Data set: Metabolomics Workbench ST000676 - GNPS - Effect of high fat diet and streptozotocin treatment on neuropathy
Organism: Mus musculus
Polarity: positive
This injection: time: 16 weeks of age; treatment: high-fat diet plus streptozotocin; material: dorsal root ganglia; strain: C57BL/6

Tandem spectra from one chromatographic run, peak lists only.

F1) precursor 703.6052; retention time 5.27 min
mz,intensity
124.999,3
184.073,100
185.076,28
186.076,14
312.323,2
312.363,79
313.328,3
313.367,68
685.559,7

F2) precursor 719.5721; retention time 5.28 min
mz,intensity
124.996,1
184.074,24
282.273,1
300.330,1
312.368,3
340.358,1
368.389,2
368.402,2
441.302,3
497.293,6
604.520,1
604.538,1
604.571,1
683.545,1
701.527,2
717.251,3
719.572,100

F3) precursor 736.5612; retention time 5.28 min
mz,intensity
184.072,17
368.398,2
369.387,2
551.494,2
595.480,3
678.508,100
736.564,38

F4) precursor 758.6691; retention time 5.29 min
mz,intensity
184.072,15
312.364,35
340.391,2
367.225,2
368.391,100
573.491,48
700.504,3
740.551,2
741.407,2
758.678,30

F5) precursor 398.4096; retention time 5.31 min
mz,intensity
59.063,34
72.079,2
76.076,2
282.314,3
296.335,3
310.306,4
324.370,2
338.377,16
340.359,44
342.340,3
352.394,3
363.236,3
380.428,100
381.331,2
381.377,16

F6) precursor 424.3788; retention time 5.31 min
mz,intensity
59.062,3
85.067,1
88.114,2
113.063,1
123.122,1
254.282,3
282.315,26
298.307,5
312.343,2
364.402,17
366.376,7
368.318,2
382.364,3
406.401,8
406.433,3
407.339,6
407.372,2
424.378,100

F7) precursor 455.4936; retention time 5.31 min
mz,intensity
59.064,3
88.111,13
88.121,4
118.088,5
177.140,6
284.297,7
301.137,3
302.151,7
312.362,3
338.380,3
368.389,55
413.264,5
413.281,4
414.271,100
437.412,4
437.448,4
455.493,30

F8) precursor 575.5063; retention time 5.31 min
mz,intensity
67.057,1
149.022,11
150.028,2
205.082,5
206.087,6
279.158,17
280.164,11
296.195,1
296.337,1
297.191,2
297.336,1
363.187,1
573.671,1
575.501,100

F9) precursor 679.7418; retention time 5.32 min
mz,intensity
184.072,14
185.075,3
312.362,4
340.358,100
368.390,3

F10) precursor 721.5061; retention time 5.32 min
mz,intensity
184.071,48
312.361,61
340.359,11
340.372,9
370.376,23
382.373,22
382.409,10
392.313,30
410.403,100
549.464,8
549.485,54
595.496,12
606.518,13
606.548,41
606.590,21
661.460,13
704.537,32
721.508,93

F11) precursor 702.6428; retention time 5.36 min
mz,intensity
184.072,30
185.075,5
312.362,100

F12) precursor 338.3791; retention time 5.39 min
mz,intensity
55.055,1
57.071,1
59.063,11
60.062,2
60.084,2
69.071,1
71.088,1
97.095,1
100.077,1
149.020,1
153.128,1
256.263,3
280.100,1
282.276,1
296.333,1
303.308,2
321.311,5
338.377,100

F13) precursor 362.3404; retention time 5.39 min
mz,intensity
107.088,2
154.928,3
169.129,3
199.131,4
253.213,8
277.219,1
279.142,1
295.228,4
302.142,5
309.242,7
327.190,3
327.255,16
327.285,17
345.261,5
345.280,3
345.311,1
362.342,100

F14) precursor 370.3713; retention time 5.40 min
mz,intensity
85.063,3
268.299,5
282.313,7
312.350,2
317.325,3
323.340,3
324.344,3
324.365,26
335.283,2
335.328,4
352.200,2
352.363,22
352.392,10
353.265,6
353.309,2
353.349,5
361.253,6
370.372,100

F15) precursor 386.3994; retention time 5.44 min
mz,intensity
59.063,4
85.102,1
88.110,2
133.106,1
280.296,10
282.314,9
290.947,1
298.311,17
316.323,6
326.352,1
326.368,3
327.076,2
368.354,27
368.383,9
369.128,12
369.334,6
369.351,6
386.405,100

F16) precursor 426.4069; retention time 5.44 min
mz,intensity
59.063,41
71.088,11
139.151,8
282.320,36
284.298,40
312.329,34
340.362,12
367.359,4
368.365,12
368.388,18
385.225,8
391.351,4
408.396,9
408.419,9
409.402,100
409.430,65

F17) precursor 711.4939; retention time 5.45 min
mz,intensity
528.477,55
652.472,100

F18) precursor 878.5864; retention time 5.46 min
mz,intensity
184.072,4
601.520,100
704.523,12
791.444,2
861.553,14
878.595,32

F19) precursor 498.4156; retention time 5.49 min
mz,intensity
137.099,6
165.090,83
193.085,27
211.097,32
372.968,4
422.446,5
440.430,2
440.457,4
463.381,100
463.456,4
481.417,6
498.419,58

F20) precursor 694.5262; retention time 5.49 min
mz,intensity
184.072,2
259.230,1
282.315,2
304.301,3
312.362,4
340.401,2
354.367,1
354.386,4
355.395,2
368.355,11
369.358,4
382.411,4
383.418,2
416.269,1
579.533,27
677.439,5
677.494,3
694.530,100

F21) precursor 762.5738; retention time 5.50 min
mz,intensity
184.071,14
185.072,2
308.292,1
339.290,1
340.291,3
370.362,1
575.503,4
575.514,2
576.492,2
576.522,3
577.516,34
621.483,9
704.522,40
745.536,1
745.562,1
745.573,3
745.645,3
762.575,100

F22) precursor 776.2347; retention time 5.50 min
mz,intensity
223.061,7
266.999,6
281.048,15
297.089,9
341.020,18
355.067,27
371.104,37
429.093,17
445.122,24
503.108,11
503.119,8
519.141,5
593.448,13
593.468,11
717.446,14
717.497,7
741.201,15
776.234,100

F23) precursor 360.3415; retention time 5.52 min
mz,intensity
58.069,4
59.068,1
59.074,1
88.110,2
105.033,7
129.046,1
163.073,25
282.310,8
282.325,2
283.318,16
284.319,50
301.124,2
301.143,6
343.141,7
343.235,4
360.346,100

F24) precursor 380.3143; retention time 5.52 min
mz,intensity
58.069,3
60.084,3
102.128,100
149.016,4
195.118,3
270.307,3
279.170,2
282.312,15
298.304,6
298.315,6
363.320,2
380.315,76

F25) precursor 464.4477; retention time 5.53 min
mz,intensity
74.095,40
111.091,29
149.024,42
165.090,24
166.098,16
264.267,100
282.277,23
289.173,16
417.327,19
429.356,10
429.382,16
429.404,10
446.397,16
446.428,28
447.349,75
447.375,16
447.410,26
447.440,19

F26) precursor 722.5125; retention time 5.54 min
mz,intensity
184.072,22
185.073,7
282.311,8
283.318,8
309.335,3
326.343,7
327.348,6
354.370,9
355.380,9
368.351,100
369.355,93

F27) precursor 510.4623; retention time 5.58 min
mz,intensity
59.062,15
119.026,2
165.090,4
354.376,3
422.390,1
452.407,1
469.323,10
492.359,8
492.463,3
492.508,12
493.364,2
493.392,5
493.462,11
510.461,100

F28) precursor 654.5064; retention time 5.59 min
mz,intensity
301.140,100
326.385,4
354.375,6
355.382,3
376.357,11
654.513,37

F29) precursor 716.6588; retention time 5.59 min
mz,intensity
184.071,8
326.379,100
376.355,3
391.283,5
573.484,6
698.543,2
716.653,42

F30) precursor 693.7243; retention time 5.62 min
mz,intensity
184.072,54
185.075,10
282.278,4
340.361,2
340.397,3
354.373,100
368.357,3
382.415,4
414.259,2
415.271,4
578.517,7
676.524,2
691.322,2
693.731,22

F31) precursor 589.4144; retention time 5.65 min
mz,intensity
59.062,10
531.455,1
533.354,19
589.416,100

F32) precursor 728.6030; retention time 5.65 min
mz,intensity
184.074,10
252.269,2
264.268,29
282.278,4
338.382,5
339.292,2
390.283,2
530.536,10
532.553,2
548.544,41
566.561,7
599.505,5
710.595,100
728.597,81

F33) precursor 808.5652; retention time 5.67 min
mz,intensity
184.073,9
207.997,1
264.270,7
530.531,4
532.551,1
537.350,1
548.543,9
550.349,1
566.555,1
621.436,1
623.507,7
649.446,2
650.445,3
710.599,41
728.610,12
750.555,1
790.545,1
808.573,100

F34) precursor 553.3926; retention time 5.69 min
mz,intensity
59.063,2
285.247,3
298.351,4
313.180,17
313.265,2
441.218,7
466.418,1
495.493,1
497.281,56
535.494,8
535.520,7
536.459,4
553.393,100

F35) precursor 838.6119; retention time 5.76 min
mz,intensity
184.072,11
578.527,3
651.532,3
652.538,6
653.544,51
697.506,5
697.531,2
780.557,100

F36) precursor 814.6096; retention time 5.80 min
mz,intensity
184.073,10
629.543,11
672.508,3
673.513,16
756.558,100
814.604,24

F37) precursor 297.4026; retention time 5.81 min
mz,intensity
122.032,4
149.023,100
150.027,100
205.089,15
206.086,17
233.181,2
280.165,36

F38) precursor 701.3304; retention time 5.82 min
mz,intensity
184.074,26
575.505,100
575.551,6

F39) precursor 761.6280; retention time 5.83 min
mz,intensity
184.073,23
703.579,100
761.618,32

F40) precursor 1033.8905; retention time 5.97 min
mz,intensity
184.071,5
706.544,100
1033.903,11

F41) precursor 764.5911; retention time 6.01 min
mz,intensity
184.073,4
337.275,13
579.527,4
623.505,100
706.541,22

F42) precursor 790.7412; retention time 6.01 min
mz,intensity
184.073,10
369.353,8
404.390,4
603.538,15
604.541,20
605.544,100
649.516,8
732.558,59

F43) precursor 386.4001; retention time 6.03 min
mz,intensity
57.069,1
147.116,2
161.130,1
175.146,2
257.224,1
259.237,1
267.166,1
282.318,12
284.331,24
293.178,1
295.195,1
296.198,1
300.326,15
338.380,1
368.352,3
368.389,27
369.355,31
386.400,100

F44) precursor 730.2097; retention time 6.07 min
mz,intensity
124.998,4
184.073,100
185.075,8
705.583,2
705.613,2
712.584,4
727.230,2
727.570,3

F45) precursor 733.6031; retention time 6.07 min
mz,intensity
86.098,2
125.000,6
184.073,100
185.076,37
731.215,9

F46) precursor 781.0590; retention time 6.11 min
mz,intensity
184.073,54
549.487,7
572.481,13
591.540,14
639.543,12
645.479,11
645.507,6
646.492,14
695.472,9
696.476,5
732.560,84
733.560,80
754.539,100
755.544,78
769.463,11
769.491,9
770.492,12
781.054,70

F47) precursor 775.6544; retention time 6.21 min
mz,intensity
184.073,15
339.286,5
340.289,7
341.301,4
385.282,4
386.282,15
387.281,12
388.281,11
389.265,8
390.271,6
589.558,9
590.559,100
591.527,8
634.518,12
634.556,4
717.595,47
758.592,7
775.648,15

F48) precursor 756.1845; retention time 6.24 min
mz,intensity
184.074,100
264.266,21
576.566,38
615.506,14
615.540,7
627.523,14
738.617,89
753.620,5

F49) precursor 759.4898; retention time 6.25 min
mz,intensity
86.097,3
124.999,8
184.073,100
185.075,43
496.341,2
497.344,3
576.510,2
757.154,15

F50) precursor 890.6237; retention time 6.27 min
mz,intensity
184.073,8
613.558,45
630.554,6
705.584,28
759.576,5
792.671,2
832.588,100
873.590,14
890.621,52

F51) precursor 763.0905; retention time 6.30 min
mz,intensity
184.073,100
185.074,15
186.076,13
339.295,7
340.293,3
353.394,3
564.544,3
577.521,21
577.539,10
578.523,27
582.554,4
600.546,2
623.505,14

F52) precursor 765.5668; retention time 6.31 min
mz,intensity
579.537,3
580.540,13
623.504,10
624.509,100

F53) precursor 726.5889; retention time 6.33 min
mz,intensity
250.256,2
262.254,32
264.268,2
280.265,3
528.514,14
530.533,2
546.528,46
564.543,6
708.582,100
726.591,56

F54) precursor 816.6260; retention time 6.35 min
mz,intensity
184.073,14
389.302,3
629.554,2
630.552,5
631.566,78
675.535,42
758.573,100

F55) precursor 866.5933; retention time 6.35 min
mz,intensity
184.073,10
681.584,86
808.589,100
866.601,77

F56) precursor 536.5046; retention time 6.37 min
mz,intensity
250.251,8
256.273,2
262.253,76
264.272,6
280.264,9
500.470,5
500.494,7
501.497,5
518.497,100

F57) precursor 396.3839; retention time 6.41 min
mz,intensity
70.066,1
296.339,1
308.327,1
310.348,41
326.346,1
336.365,5
340.365,1
354.374,21
396.387,100

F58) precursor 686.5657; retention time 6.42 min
mz,intensity
185.079,9
297.240,11
297.258,6
299.260,51
311.262,29
313.274,7
376.268,11
388.265,38
390.282,20
391.283,15
413.291,23
427.322,5
441.321,26
523.475,100
537.492,6
545.488,39
668.504,11
669.491,6

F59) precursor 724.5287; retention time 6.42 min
mz,intensity
263.237,1
290.286,1
335.259,2
337.275,30
339.291,17
386.249,9
388.263,18
390.273,1
460.281,3
462.299,2
583.512,19
706.525,2
722.220,1
724.533,100

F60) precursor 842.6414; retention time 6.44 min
mz,intensity
184.073,12
656.569,3
657.574,17
701.546,5
784.588,100
842.631,34

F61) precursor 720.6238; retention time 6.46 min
mz,intensity
184.073,37
185.076,8
186.078,3
285.243,45
313.275,52
523.474,100
541.485,28
577.522,2
605.549,2
703.537,4

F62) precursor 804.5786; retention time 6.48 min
mz,intensity
184.074,7
605.552,82
746.571,31
804.583,100

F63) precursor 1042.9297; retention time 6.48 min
mz,intensity
340.396,100
523.457,8
702.584,9
731.603,48
785.598,7

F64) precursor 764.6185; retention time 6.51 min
mz,intensity
184.072,11
579.532,63
601.520,2
623.501,100
721.485,6
764.611,68

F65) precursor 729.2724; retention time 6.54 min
mz,intensity
184.073,48
264.272,48
265.270,18
265.285,22
266.274,36
313.273,15
339.286,39
340.307,19
546.526,20
547.532,16
548.528,56
548.554,40
549.528,100
549.559,18
551.570,16
566.552,42
567.517,18
567.557,91

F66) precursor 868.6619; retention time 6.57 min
mz,intensity
184.072,11
509.487,3
527.506,3
591.578,3
681.565,3
681.589,2
682.590,9
683.592,47
810.605,100

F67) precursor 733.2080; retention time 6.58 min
mz,intensity
125.000,3
184.073,100
185.076,21
186.078,5
714.598,3
715.604,2

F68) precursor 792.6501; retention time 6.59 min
mz,intensity
184.074,59
365.304,7
605.557,10
606.559,15
607.561,75
651.538,100
734.573,97

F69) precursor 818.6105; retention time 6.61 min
mz,intensity
184.073,21
633.575,5
677.551,5
735.573,2
760.589,65
818.611,100

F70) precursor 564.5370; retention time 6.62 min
mz,intensity
236.240,11
252.270,14
262.261,3
264.271,51
282.281,7
282.298,2
300.288,1
534.513,2
534.542,9
546.521,31
564.541,100

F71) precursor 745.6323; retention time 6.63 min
mz,intensity
184.073,70
185.075,11
264.270,10
265.271,7
535.532,5
546.529,6
547.529,30
549.539,3
564.538,6
565.540,31
583.553,3
604.533,2
727.594,100

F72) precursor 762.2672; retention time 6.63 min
mz,intensity
86.098,2
125.000,6
184.073,100
185.076,39
186.077,13
760.157,5

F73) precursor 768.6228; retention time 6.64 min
mz,intensity
184.073,71
627.536,100
760.587,9

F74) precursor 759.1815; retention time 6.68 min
mz,intensity
124.997,3
184.072,100
185.076,19
186.079,3
605.539,5
605.562,4
618.545,2
696.531,2
723.515,5
734.568,2
734.597,2
735.569,5
755.628,3
756.572,3
757.546,4
757.623,2
